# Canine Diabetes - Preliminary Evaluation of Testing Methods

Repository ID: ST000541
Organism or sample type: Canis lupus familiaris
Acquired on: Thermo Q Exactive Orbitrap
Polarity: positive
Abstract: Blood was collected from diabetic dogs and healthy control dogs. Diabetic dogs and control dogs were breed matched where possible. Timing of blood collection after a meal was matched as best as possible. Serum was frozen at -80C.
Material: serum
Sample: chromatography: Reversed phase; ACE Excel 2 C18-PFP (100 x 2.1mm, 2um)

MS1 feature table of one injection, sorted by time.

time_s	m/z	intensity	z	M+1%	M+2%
57	129.1021	2.6e5	-	-	-
58	115.0753	8.4e5	-	-	-
58	143.0701	4.2e5	-	-	-
58	176.1041	2.3e5	-	-	-
58	205.0014	2.2e5	-	-	-
58	128.0705	9.4e5	1	9	-
58	184.9851	6.4e5	1	8	45
58	150.0314	6.8e5	-	-	-
58	116.9661	3.0e5	-	-	-
58	152.0285	2.1e5	-	-	-
58	161.0123	1.9e5	-	-	-
58	77.0597	1.8e5	-	-	-
58	201.0613	2.9e5	-	-	-
58	118.5256	2.6e5	-	-	-
58	159.0763	2.3e5	-	-	-
58	214.1291	2.1e5	-	-	-
59	104.0341	2.7e5	-	-	-
59	183.9882	1.8e5	-	-	-
59	219.0970	1.7e5	-	-	-
59	184.0713	1.0e6	1	8	5
59	190.0818	2.1e5	-	-	-
59	282.1177	2.1e5	-	-	-
59	171.1852	4.7e5	1	12	-
59	109.5204	3.3e5	-	-	-
59	131.0813	2.2e5	-	-	-
59	103.0389	6.5e5	-	-	-
59	134.0810	2.0e5	-	-	-
60	156.0417	2.4e5	-	-	-
60	233.1238	1.2e6	1	9	-
60	212.1025	4.2e5	-	-	-
60	239.1231	8.7e5	1	11	5
60	113.0708	2.7e5	-	-	-
60	185.0303	2.3e5	-	-	-
60	261.1054	2.2e5	-	-	-
61	165.1228	3.0e5	-	-	-
61	263.0691	1.6e5	-	-	-
61	166.0836	4.8e5	-	-	-
61	278.1228	1.9e5	-	-	-
61	158.0449	1.8e5	-	-	-
61	259.0048	1.7e5	-	-	-
